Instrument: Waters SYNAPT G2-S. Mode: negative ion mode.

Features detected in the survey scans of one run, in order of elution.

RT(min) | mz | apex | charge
7.84 | 865.497 | 7.3e2 | -
7.84 | 480.277 | 5.1e2 | -
7.86 | 679.228 | 3.6e3 | -
7.86 | 541.238 | 3.3e3 | 1
7.86 | 816.569 | 3.3e3 | 1
7.86 | 727.329 | 3.0e3 | 1
7.86 | 503.266 | 2.9e3 | 1
7.86 | 315.196 | 1.9e3 | -
7.86 | 393.228 | 1.0e3 | -
7.86 | 783.497 | 9.5e2 | -
7.86 | 355.188 | 7.6e2 | -
7.86 | 468.241 | 7.4e2 | -
7.86 | 632.195 | 5.4e2 | -
7.86 | 551.264 | 4.8e2 | -
7.86 | 713.349 | 3.5e2 | -
7.87 | 244.138 | 1.7e3 | -
7.87 | 279.124 | 1.4e3 | 1
7.87 | 281.139 | 1.3e3 | -
7.87 | 305.178 | 9.3e2 | -
7.87 | 511.267 | 7.6e2 | -
7.87 | 203.065 | 5.9e2 | -
7.87 | 221.082 | 4.3e2 | -
7.87 | 492.236 | 4.0e2 | -
7.90 | 329.233 | 3.4e3 | 1
7.90 | 633.360 | 1.8e3 | 1
7.90 | 299.141 | 8.9e2 | -
7.90 | 397.219 | 7.6e2 | -
7.90 | 199.134 | 4.8e2 | -
7.90 | 305.215 | 4.3e2 | -
7.92 | 539.296 | 1.5e3 | -
7.92 | 571.268 | 1.1e3 | 1
7.92 | 767.544 | 7.9e2 | -
7.92 | 871.527 | 7.0e2 | -
7.92 | 513.285 | 6.6e2 | -
7.92 | 349.202 | 5.2e2 | -
7.92 | 512.271 | 4.5e2 | -
7.92 | 179.108 | 3.5e2 | -
7.94 | 858.518 | 1.8e3 | -
7.94 | 371.156 | 1.7e3 | -
7.94 | 1025.485 | 1.2e3 | -
7.94 | 715.328 | 8.3e2 | -
7.94 | 375.184 | 6.7e2 | -
7.94 | 777.555 | 6.4e2 | -
7.94 | 391.211 | 4.7e2 | -
7.95 | 482.294 | 1.4e3 | -
7.95 | 421.219 | 1.2e3 | -
7.95 | 772.525 | 9.1e2 | -
7.95 | 471.239 | 3.4e2 | -
7.97 | 538.316 | 1.5e3 | -
7.97 | 645.326 | 1.2e3 | -
7.97 | 385.171 | 7.5e2 | -
7.97 | 520.909 | 5.5e2 | -
7.97 | 351.183 | 3.9e2 | -
7.97 | 221.155 | 3.6e2 | -
7.99 | 451.268 | 2.3e3 | -
7.99 | 541.238 | 2.3e3 | -
7.99 | 528.108 | 2.0e3 | -
7.99 | 183.139 | 1.1e3 | -
7.99 | 791.538 | 5.4e2 | -
7.99 | 395.244 | 5.1e2 | -
7.99 | 153.092 | 4.9e2 | -
8.00 | 400.216 | 2.5e3 | -
8.00 | 623.342 | 1.1e3 | -
8.00 | 911.498 | 9.9e2 | -
8.00 | 295.609 | 7.5e2 | -
8.00 | 767.453 | 5.4e2 | -
8.00 | 227.129 | 5.3e2 | -
8.00 | 323.186 | 3.9e2 | -
8.02 | 355.249 | 1.5e3 | -
8.02 | 855.470 | 1.1e3 | 1
8.02 | 452.277 | 9.9e2 | -
8.02 | 249.152 | 9.3e2 | -
8.02 | 361.167 | 8.7e2 | -
8.02 | 253.144 | 6.1e2 | -
8.02 | 927.489 | 5.6e2 | -
8.02 | 437.218 | 5.1e2 | -
8.02 | 426.230 | 4.3e2 | -
8.04 | 163.040 | 4.2e2 | -
8.04 | 317.138 | 4.1e2 | -
8.04 | 717.345 | 3.9e2 | -
8.06 | 337.118 | 2.8e3 | -
8.06 | 241.145 | 1.7e3 | -
8.06 | 647.379 | 1.5e3 | -
8.06 | 473.328 | 1.4e3 | -
8.06 | 421.220 | 1.3e3 | -
8.06 | 492.276 | 1.1e3 | -
8.06 | 341.150 | 6.6e2 | -
8.06 | 211.134 | 4.7e2 | -
8.06 | 405.106 | 4.7e2 | -
8.06 | 319.155 | 4.6e2 | -
8.06 | 568.358 | 4.0e2 | -
8.06 | 247.135 | 3.9e2 | -
8.08 | 809.466 | 1.8e3 | 1
8.08 | 487.304 | 1.6e3 | -
8.08 | 393.138 | 1.4e3 | -
8.08 | 480.306 | 1.0e3 | -
8.08 | 715.364 | 4.7e2 | -
8.08 | 213.014 | 4.3e2 | -
8.08 | 356.152 | 3.8e2 | -
8.08 | 769.557 | 3.5e2 | -
8.10 | 569.308 | 2.3e3 | -
8.10 | 350.197 | 9.7e2 | -
8.10 | 473.093 | 6.4e2 | -
8.10 | 601.314 | 6.3e2 | -
8.10 | 872.532 | 5.9e2 | -
8.10 | 424.246 | 4.6e2 | -
8.10 | 279.614 | 4.2e2 | -
8.10 | 325.184 | 3.8e2 | -
8.10 | 273.150 | 3.6e2 | -
8.12 | 291.163 | 2.8e3 | 1
8.12 | 592.263 | 1.7e3 | -
8.12 | 333.208 | 1.7e3 | -
8.12 | 750.532 | 1.4e3 | -
8.12 | 858.677 | 5.5e2 | -
8.12 | 831.496 | 4.2e2 | -
8.12 | 784.501 | 3.4e2 | -
8.14 | 701.348 | 1.4e3 | -
8.14 | 583.290 | 1.0e3 | -
8.14 | 295.137 | 6.4e2 | -
8.14 | 594.281 | 6.2e2 | -
8.14 | 179.065 | 4.0e2 | -
8.14 | 874.491 | 3.5e2 | -
8.15 | 265.143 | 2.5e3 | -
8.15 | 206.898 | 9.3e2 | -
8.15 | 565.334 | 3.6e2 | -
8.15 | 903.513 | 3.6e2 | -
8.17 | 541.238 | 3.1e3 | -
8.17 | 645.326 | 2.4e3 | -
8.17 | 377.233 | 1.7e3 | -
8.17 | 497.291 | 9.9e2 | 1
8.17 | 713.314 | 9.7e2 | -
8.17 | 811.525 | 8.5e2 | -
8.17 | 832.515 | 5.8e2 | -
8.17 | 225.150 | 5.4e2 | -
8.17 | 901.501 | 4.8e2 | -
8.17 | 445.220 | 4.4e2 | -
8.17 | 171.103 | 4.2e2 | -
8.17 | 200.881 | 3.8e2 | -
8.19 | 517.315 | 3.1e3 | -
8.19 | 479.296 | 1.3e3 | -
8.19 | 463.289 | 9.4e2 | -
8.19 | 791.546 | 7.2e2 | -
8.19 | 660.253 | 6.5e2 | -
8.19 | 479.320 | 6.3e2 | -
8.19 | 763.513 | 6.0e2 | -
8.19 | 525.302 | 5.4e2 | -
8.19 | 193.082 | 4.3e2 | -
8.19 | 624.422 | 4.2e2 | -
8.19 | 728.238 | 4.1e2 | -
8.19 | 909.546 | 3.6e2 | -
8.19 | 751.528 | 3.6e2 | -
8.19 | 303.624 | 3.6e2 | -
8.19 | 794.565 | 3.3e2 | -
8.20 | 377.200 | 2.4e3 | -
8.20 | 223.134 | 2.2e3 | -
8.20 | 351.217 | 1.6e3 | -
8.20 | 777.546 | 1.4e3 | -
8.20 | 545.263 | 7.4e2 | -
8.20 | 833.609 | 4.8e2 | -
8.20 | 614.266 | 4.5e2 | -
8.20 | 661.357 | 4.2e2 | -
8.20 | 527.264 | 3.7e2 | -
8.22 | 277.142 | 3.6e3 | -
8.22 | 338.122 | 2.8e3 | -
8.22 | 399.185 | 1.3e3 | -
8.22 | 925.504 | 1.2e3 | 1
8.22 | 319.194 | 6.7e2 | -
8.22 | 599.317 | 5.5e2 | -
8.22 | 612.327 | 4.6e2 | -
8.22 | 372.159 | 4.1e2 | -
8.22 | 833.665 | 3.8e2 | -
8.22 | 748.569 | 3.6e2 | -
8.24 | 329.152 | 1.9e3 | -
8.24 | 750.536 | 1.7e3 | -
8.24 | 163.034 | 8.8e2 | -
8.24 | 351.074 | 8.2e2 | -
8.24 | 397.259 | 7.4e2 | -
8.24 | 589.333 | 7.2e2 | -
8.24 | 233.118 | 4.6e2 | -
8.24 | 640.192 | 4.0e2 | -
8.24 | 697.317 | 4.0e2 | -
8.24 | 178.568 | 3.8e2 | -
8.27 | 659.340 | 1.8e3 | -
8.27 | 524.301 | 1.3e3 | -
8.27 | 489.175 | 8.2e2 | -
8.27 | 313.157 | 7.8e2 | -
8.27 | 379.248 | 5.8e2 | -
8.28 | 453.285 | 3.4e3 | -
8.28 | 341.189 | 8.5e2 | -
8.28 | 280.621 | 4.7e2 | -
8.28 | 891.481 | 4.0e2 | -
8.30 | 611.240 | 3.1e3 | 1
8.30 | 641.193 | 1.1e3 | -
8.30 | 503.296 | 9.7e2 | -
8.30 | 283.137 | 8.4e2 | -
8.30 | 861.545 | 6.4e2 | -
8.30 | 253.216 | 5.3e2 | -
8.32 | 593.269 | 1.6e3 | -
8.32 | 804.571 | 1.2e3 | -
8.32 | 319.153 | 5.1e2 | -
